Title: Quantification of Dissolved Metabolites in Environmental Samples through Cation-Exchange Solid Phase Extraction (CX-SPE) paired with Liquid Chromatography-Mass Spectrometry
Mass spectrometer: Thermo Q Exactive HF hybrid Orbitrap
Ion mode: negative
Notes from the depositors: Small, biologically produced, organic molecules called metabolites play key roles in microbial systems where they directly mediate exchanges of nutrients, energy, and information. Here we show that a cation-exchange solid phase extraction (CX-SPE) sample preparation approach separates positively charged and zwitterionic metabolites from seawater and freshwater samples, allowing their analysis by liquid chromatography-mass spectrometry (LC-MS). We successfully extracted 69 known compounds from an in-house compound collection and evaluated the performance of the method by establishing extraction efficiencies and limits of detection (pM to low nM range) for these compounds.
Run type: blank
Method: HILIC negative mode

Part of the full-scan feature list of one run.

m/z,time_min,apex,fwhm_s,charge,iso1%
93.044,9.25,9.9e4,10,-,-
226.010,9.25,8.3e4,10,-,-
72.992,9.26,2.6e5,4,-,-
179.057,9.26,2.4e5,3,-,-
135.067,9.26,1.9e5,5,-,-
139.965,9.26,1.9e5,3,-,-
108.019,9.26,1.8e5,8,-,-
125.035,9.26,1.7e5,7,-,-
137.035,9.26,1.6e5,7,-,-
96.008,9.26,1.6e5,7,-,-
200.094,9.26,1.6e5,7,-,-
134.864,9.26,1.2e5,11,-,-
102.055,9.26,1.2e5,183,-,-
161.083,9.26,1.0e5,7,-,-
160.062,9.26,9.9e4,8,-,-
100.003,9.26,9.7e4,5,-,-
164.046,9.26,8.7e4,9,-,-
178.062,9.26,8.7e4,7,-,-
151.062,9.26,8.3e4,6,-,-
126.030,9.26,8.2e4,7,-,-
193.073,9.26,8.2e4,10,-,-
151.051,9.26,7.4e4,14,-,-
199.007,9.26,7.2e4,9,-,-
153.030,9.26,6.2e4,11,-,-
61.017,9.26,5.9e4,16,-,-
149.083,9.26,5.6e4,6,-,-
230.105,9.26,5.2e4,32,-,-
177.041,9.26,5.2e4,16,-,-
112.014,9.26,4.6e4,18,-,-
214.109,9.26,4.4e4,8,-,-
138.066,9.28,1.8e5,21,-,-
152.046,9.28,1.1e5,7,-,-
84.019,9.28,1.0e5,4,-,-
140.046,9.28,9.1e4,9,-,-
150.030,9.28,8.8e4,14,-,-
174.067,9.28,7.3e4,4,-,-
94.040,9.28,7.2e4,7,-,-
141.030,9.28,6.9e4,8,-,-
98.035,9.28,6.8e4,7,-,-
136.862,9.28,5.8e4,11,-,-
180.077,9.28,5.5e4,14,-,-
148.062,9.28,4.4e4,39,-,-
223.073,9.28,3.9e4,10,-,-
177.981,9.29,8.9e4,10,-,-
157.011,9.29,5.4e4,91,-,-
211.073,9.29,4.4e4,15,-,-
259.936,9.29,4.3e4,43,-,-
93.020,9.31,4.5e4,9,-,-
61.027,9.33,7.2e4,41,-,-
94.004,9.33,6.0e4,11,-,-
137.046,9.33,5.9e4,14,-,-
255.100,9.33,4.2e4,7,-,-
159.030,9.33,3.9e4,18,-,-
61.010,9.33,3.9e4,14,-,-
215.964,9.34,6.5e4,17,-,-
82.960,9.34,6.0e4,17,-,-
243.100,9.36,5.1e4,41,-,-
378.146,9.36,4.4e4,66,-,-
110.975,9.37,2.4e5,9,-,-
214.081,9.37,2.1e5,6,-,-
114.935,9.37,1.4e5,29,-,-
211.277,9.37,6.1e4,32,-,-
242.104,9.37,4.2e4,13,-,-
132.029,9.39,1.3e5,13,-,-
115.029,9.39,4.4e4,26,-,-
122.035,9.40,2.5e5,40,-,-
255.030,9.40,6.2e4,9,-,-
76.003,9.40,6.1e4,4,-,-
136.991,9.40,5.9e4,49,-,-
123.067,9.40,4.1e4,22,-,-
109.051,9.40,4.0e4,16,-,-
141.000,9.44,1.4e5,109,-,-
212.018,9.44,6.9e4,51,-,-
107.037,9.44,4.9e4,14,-,-
227.146,9.45,5.0e4,43,-,-
118.050,9.47,6.0e4,22,-,-
215.083,9.47,4.3e4,7,-,-
233.155,9.47,4.0e4,15,-,-
143.034,9.48,1.8e5,18,-,-
99.044,9.48,6.9e4,19,-,-
297.153,9.48,5.4e4,17,-,-
61.996,9.50,2.9e5,7,-,-
142.014,9.50,6.2e4,10,-,-
61.002,9.51,2.1e5,5,-,-
94.963,9.51,4.9e4,23,-,-
243.008,9.53,4.7e4,9,-,-
272.019,9.56,1.7e5,120,-,-
179.034,9.56,1.4e5,11,-,-
135.044,9.56,6.9e4,10,-,-
179.997,9.56,6.5e4,13,-,-
203.056,9.56,4.7e4,41,-,-
215.010,9.56,4.5e4,37,-,-
176.057,9.58,4.4e4,8,-,-
200.057,9.58,4.1e4,8,-,-
76.003,9.58,4.0e4,7,-,-
182.997,9.59,6.4e4,7,-,-
140.071,9.61,1.9e5,201,-,-
167.053,9.61,1.1e5,23,-,-
121.029,9.64,3.0e5,44,-,-
156.066,9.67,4.1e4,41,-,-
184.109,9.67,4.1e4,24,-,-
61.017,9.70,1.1e5,10,-,-
215.997,9.70,6.2e4,20,-,-
227.143,9.72,5.1e4,21,-,-
137.046,9.72,4.6e4,6,-,-
171.999,9.73,7.7e4,13,-,-
238.128,9.73,4.5e4,12,-,-
118.014,9.75,1.7e5,8,-,-
216.992,9.76,7.7e4,10,-,-
166.014,9.78,4.5e4,24,-,-
234.932,9.78,4.4e4,17,-,-
158.054,9.80,4.2e4,7,-,-
255.100,9.80,3.9e4,33,-,-
61.017,9.83,9.6e4,6,-,-
84.027,9.83,5.4e4,15,-,-
144.029,9.83,4.7e4,9,-,-
137.046,9.83,4.0e4,5,-,-
113.060,9.84,9.5e4,13,-,-
61.996,9.86,2.7e5,7,-,-
144.975,9.86,1.2e5,74,-,-
195.016,9.86,5.6e4,11,-,-
78.973,9.86,5.0e4,58,-,-
211.074,9.86,4.6e4,26,-,-
94.040,9.86,4.4e4,13,-,-
108.044,9.89,6.5e4,9,-,-
94.962,9.89,5.0e4,70,-,-
227.140,9.91,5.5e4,49,-,-
95.984,9.91,4.8e4,9,-,-
152.034,9.91,4.2e4,16,-,-
87.019,9.92,1.1e5,11,-,-
76.003,9.94,7.0e4,18,-,-
79.029,9.94,5.1e4,28,-,-
176.057,9.94,4.4e4,25,-,-
122.071,9.94,4.2e4,15,-,-
210.008,9.95,5.2e4,10,-,-
114.935,9.97,1.5e5,13,-,-
61.036,9.97,5.2e4,43,-,-
94.996,9.98,5.0e4,37,-,-
177.495,10.00,6.6e4,11,-,-
61.996,10.03,2.7e5,7,-,-
176.993,10.05,2.9e5,15,-,-
184.991,10.08,4.1e4,14,-,-
116.927,10.10,1.1e5,16,-,-
251.995,10.11,7.5e4,6,-,-
94.962,10.11,4.9e4,58,-,-
214.081,10.13,1.9e5,8,-,-
61.027,10.13,6.8e4,27,-,-
94.997,10.13,4.3e4,14,-,-
346.872,10.19,3.2e5,4,-,-
187.062,10.19,3.1e5,5,-,-
198.078,10.19,3.1e5,5,-,-
146.071,10.19,3.0e5,5,-,-
172.062,10.19,3.0e5,5,-,-
121.040,10.19,2.9e5,5,-,-
124.051,10.19,2.7e5,12,-,-
177.078,10.19,2.7e5,6,-,-
144.056,10.19,2.7e5,6,-,-
79.956,10.19,2.5e5,80,-,-
202.073,10.19,2.5e5,5,-,-
133.040,10.19,2.4e5,4,-,-
149.046,10.19,2.4e5,8,-,-
97.040,10.19,2.4e5,8,-,-
311.169,10.19,2.4e5,4,-,-
96.008,10.19,2.4e5,4,-,-
134.864,10.19,2.3e5,4,-,-
108.019,10.19,2.3e5,8,-,-
178.062,10.19,2.2e5,3,-,-
161.046,10.19,2.2e5,5,-,-
185.083,10.19,2.2e5,5,-,-
348.870,10.19,2.2e5,4,-,-
201.078,10.19,2.1e5,4,-,-
108.056,10.19,2.1e5,6,-,-
249.970,10.19,2.0e5,5,-,-
93.008,10.19,2.0e5,9,-,-
216.089,10.19,2.0e5,5,-,-
210.078,10.19,1.9e5,4,-,-
160.051,10.19,1.9e5,6,-,-
190.073,10.19,1.9e5,9,-,-
173.046,10.19,1.8e5,20,-,-
135.055,10.19,1.8e5,4,-,-
228.089,10.19,1.8e5,4,-,-
191.057,10.19,1.8e5,5,-,-
174.067,10.19,1.7e5,6,-,-
337.907,10.19,1.7e5,201,-,-
146.035,10.19,1.7e5,8,-,-
116.024,10.19,1.7e5,8,-,-
158.072,10.19,1.6e5,4,-,-
191.093,10.19,1.6e5,5,-,-
183.067,10.19,1.5e5,5,-,-
160.062,10.19,1.5e5,5,-,-
158.046,10.19,1.5e5,6,-,-
150.030,10.19,1.5e5,5,-,-
225.089,10.19,1.5e5,9,-,-
193.073,10.19,1.5e5,5,-,-
156.056,10.19,1.4e5,5,-,-
339.200,10.19,1.4e5,5,-,-
151.051,10.19,1.4e5,5,-,-
230.105,10.19,1.4e5,4,-,-
205.073,10.19,1.3e5,5,-,-
200.057,10.19,1.3e5,5,-,-
89.013,10.19,1.3e5,9,-,-
167.053,10.19,1.3e5,28,-,-
164.082,10.19,1.2e5,6,-,-
239.106,10.19,1.2e5,4,-,-
154.061,10.19,1.2e5,5,-,-
174.078,10.19,1.2e5,6,-,-
161.082,10.19,1.2e5,11,-,-
165.077,10.19,1.2e5,5,-,-
188.094,10.19,1.1e5,4,-,-
218.068,10.19,1.1e5,7,-,-
204.089,10.19,1.1e5,9,-,-
227.105,10.19,1.1e5,7,-,-
224.094,10.19,1.1e5,4,-,-
155.036,10.19,1.1e5,5,-,-
237.089,10.19,1.1e5,9,-,-
190.062,10.19,1.1e5,4,-,-
207.088,10.19,1.0e5,4,-,-
176.046,10.19,1.0e5,4,-,-
203.093,10.19,1.0e5,13,-,-
180.077,10.19,1.0e5,6,-,-
119.060,10.19,9.8e4,11,-,-
143.035,10.19,9.7e4,5,-,-
134.071,10.19,9.5e4,9,-,-
232.084,10.19,9.4e4,5,-,-
158.035,10.19,9.3e4,5,-,-
178.073,10.19,9.3e4,4,-,-
219.088,10.19,9.3e4,8,-,-
176.082,10.19,9.2e4,7,-,-
255.100,10.19,9.2e4,6,-,-
110.071,10.19,9.2e4,5,-,-
182.047,10.19,9.1e4,8,-,-
243.100,10.19,9.1e4,13,-,-
136.862,10.19,9.1e4,6,-,-
115.029,10.19,8.9e4,10,-,-
192.089,10.19,8.8e4,7,-,-
149.082,10.19,8.8e4,7,-,-
201.089,10.19,8.7e4,4,-,-
217.073,10.19,8.7e4,5,-,-
185.046,10.19,8.6e4,8,-,-
241.085,10.19,8.6e4,4,-,-
199.062,10.19,8.6e4,5,-,-
188.057,10.19,8.6e4,6,-,-
242.105,10.19,8.3e4,4,-,-
252.101,10.19,8.3e4,4,-,-
215.093,10.19,8.2e4,7,-,-
117.045,10.19,8.1e4,8,-,-
229.084,10.19,8.0e4,8,-,-
162.078,10.19,8.0e4,8,-,-
162.030,10.19,7.9e4,8,-,-
135.019,10.19,7.6e4,8,-,-
197.083,10.19,7.6e4,8,-,-
142.040,10.19,7.4e4,10,-,-
240.089,10.19,7.4e4,6,-,-
95.060,10.19,7.4e4,8,-,-
223.074,10.19,7.4e4,6,-,-
141.066,10.19,7.2e4,10,-,-
218.105,10.19,7.1e4,8,-,-
172.051,10.19,7.0e4,6,-,-
170.046,10.19,7.0e4,9,-,-
244.084,10.19,6.8e4,7,-,-
94.004,10.19,6.6e4,12,-,-
192.077,10.19,6.5e4,6,-,-
215.056,10.19,6.5e4,21,-,-
189.041,10.19,6.4e4,5,-,-
172.991,10.19,6.4e4,4,-,-
124.039,10.19,6.3e4,6,-,-
137.046,10.19,6.2e4,7,-,-
168.077,10.19,6.0e4,4,-,-
231.088,10.19,6.0e4,8,-,-
199.073,10.19,5.9e4,13,-,-
100.960,10.19,5.6e4,12,-,-
108.044,10.19,5.4e4,7,-,-
264.101,10.19,5.1e4,7,-,-
269.116,10.19,5.1e4,10,-,-
215.068,10.19,5.0e4,5,-,-
123.067,10.19,4.9e4,6,-,-
258.100,10.19,4.7e4,8,-,-
164.057,10.19,4.5e4,8,-,-
115.050,10.19,4.4e4,17,-,-
125.071,10.19,4.2e4,8,-,-
170.072,10.19,4.0e4,14,-,-
95.024,10.21,3.0e5,8,-,-
137.035,10.21,2.4e5,6,-,-
125.035,10.21,2.1e5,7,-,-
94.029,10.21,2.0e5,6,-,-
111.019,10.21,1.9e5,8,-,-
152.046,10.21,1.9e5,5,-,-
164.046,10.21,1.7e5,5,-,-
113.035,10.21,1.6e5,7,-,-
88.987,10.21,1.5e5,3,-,-
110.024,10.21,1.4e5,6,-,-
128.034,10.21,1.4e5,10,-,-
144.029,10.21,1.3e5,4,-,-
151.062,10.21,1.3e5,5,-,-
140.046,10.21,1.3e5,6,-,-
127.050,10.21,1.3e5,7,-,-
139.050,10.21,1.3e5,5,-,-
126.030,10.21,1.3e5,4,-,-
100.003,10.21,1.3e5,4,-,-
153.030,10.21,1.2e5,5,-,-
88.003,10.21,1.2e5,5,-,-
155.045,10.21,1.2e5,5,-,-
123.019,10.21,1.1e5,5,-,-
94.040,10.21,1.1e5,5,-,-
156.996,10.21,1.1e5,6,-,-
84.019,10.21,1.1e5,9,-,-
87.019,10.21,1.0e5,7,-,-
141.030,10.21,1.0e5,5,-,-
112.039,10.21,9.1e4,5,-,-
149.035,10.21,8.6e4,5,-,-
110.043,10.21,8.1e4,12,-,-
129.030,10.21,8.0e4,6,-,-
211.073,10.21,8.0e4,6,-,-
99.055,10.21,7.5e4,9,-,-
177.041,10.21,7.4e4,5,-,-
112.014,10.21,7.3e4,4,-,-
176.057,10.21,7.2e4,6,-,-
203.057,10.21,7.2e4,6,-,-
139.062,10.21,7.1e4,8,-,-
101.035,10.21,6.6e4,15,-,-
116.034,10.21,6.5e4,5,-,-
185.057,10.21,5.6e4,7,-,-
146.046,10.21,5.2e4,9,-,-
112.003,10.21,5.1e4,13,-,-
181.073,10.21,5.1e4,9,-,-
207.050,10.21,4.4e4,23,-,-
114.935,10.22,1.6e5,29,-,-
537.213,10.22,5.9e4,15,-,-
127.025,10.25,6.5e4,13,-,-
61.001,10.27,2.4e5,5,-,-
213.010,10.27,4.7e4,9,-,-
205.996,10.27,4.0e4,6,-,-
61.996,10.28,2.8e5,9,-,-
177.981,10.28,2.0e5,9,-,-
201.015,10.28,8.4e4,10,-,-
129.091,10.28,6.7e4,54,-,-
301.998,10.28,4.0e4,7,-,-
339.121,10.30,5.0e4,9,-,-
179.997,10.32,6.9e4,10,-,-
287.912,10.32,4.3e4,76,-,-
97.971,10.33,4.2e4,6,-,-
61.005,10.35,4.9e4,8,-,-
167.053,10.36,9.5e4,29,-,-
229.084,10.36,4.2e4,6,-,-
107.037,10.41,6.4e4,14,-,-
227.142,10.43,4.7e4,23,-,-
122.002,10.44,5.0e4,9,-,-
198.954,10.44,4.1e4,16,-,-
221.024,10.46,1.7e5,9,-,-
226.010,10.46,4.7e4,27,-,-
246.016,10.47,1.0e5,10,-,-
94.996,10.47,5.0e4,20,-,-
297.154,10.47,3.9e4,26,-,-
80.011,10.49,2.9e5,902,-,-
69.008,10.49,1.1e5,14,-,-
76.987,10.49,8.7e4,20,-,-
243.100,10.49,5.5e4,9,-,-
180.077,10.49,4.4e4,27,-,-
158.035,10.49,4.4e4,11,-,-
122.024,10.49,4.4e4,9,-,-
135.019,10.49,4.4e4,8,-,-
84.044,10.49,4.3e4,9,-,-
61.115,10.52,2.0e5,47,-,-
125.899,10.52,7.7e4,63,-,-
189.040,10.52,4.1e4,29,-,-
61.036,10.54,7.0e4,46,-,-
61.027,10.54,6.3e4,18,-,-
227.057,10.54,5.3e4,32,-,-
82.960,10.54,3.9e4,78,-,-
223.003,10.55,8.9e4,8,-,-
108.995,10.55,4.8e4,21,-,-
239.113,10.55,4.1e4,71,-,-
165.040,10.57,8.7e4,75,-,-
61.008,10.57,4.2e4,7,-,-
155.977,10.58,5.6e4,10,-,-
212.018,10.60,6.5e4,44,-,-
138.981,10.62,7.3e4,9,-,-
134.972,10.63,6.1e4,60,-,-
364.890,10.63,4.0e4,39,-,-
78.918,10.65,3.9e4,17,-,-
61.010,10.66,4.2e4,12,-,-
94.963,10.68,4.4e4,5,-,-
114.935,10.70,1.4e5,10,-,-
61.027,10.70,6.4e4,17,-,-
112.003,10.70,3.9e4,33,-,-
214.081,10.71,2.6e5,29,-,-
61.017,10.71,8.5e4,8,-,-
112.014,10.71,4.0e4,25,-,-
104.024,10.74,5.8e4,10,-,-
259.936,10.74,4.4e4,20,-,-
125.899,10.76,6.9e4,27,-,-
258.921,10.76,4.1e4,84,-,-
94.997,10.79,5.6e4,21,-,-
377.983,10.82,7.7e4,42,-,-
78.973,10.82,4.8e4,86,-,-
95.984,10.82,4.2e4,8,-,-
156.943,10.84,1.6e5,139,-,-
312.012,10.84,1.4e5,118,-,-
74.961,10.84,4.9e4,26,-,-
154.087,10.84,4.6e4,34,-,-
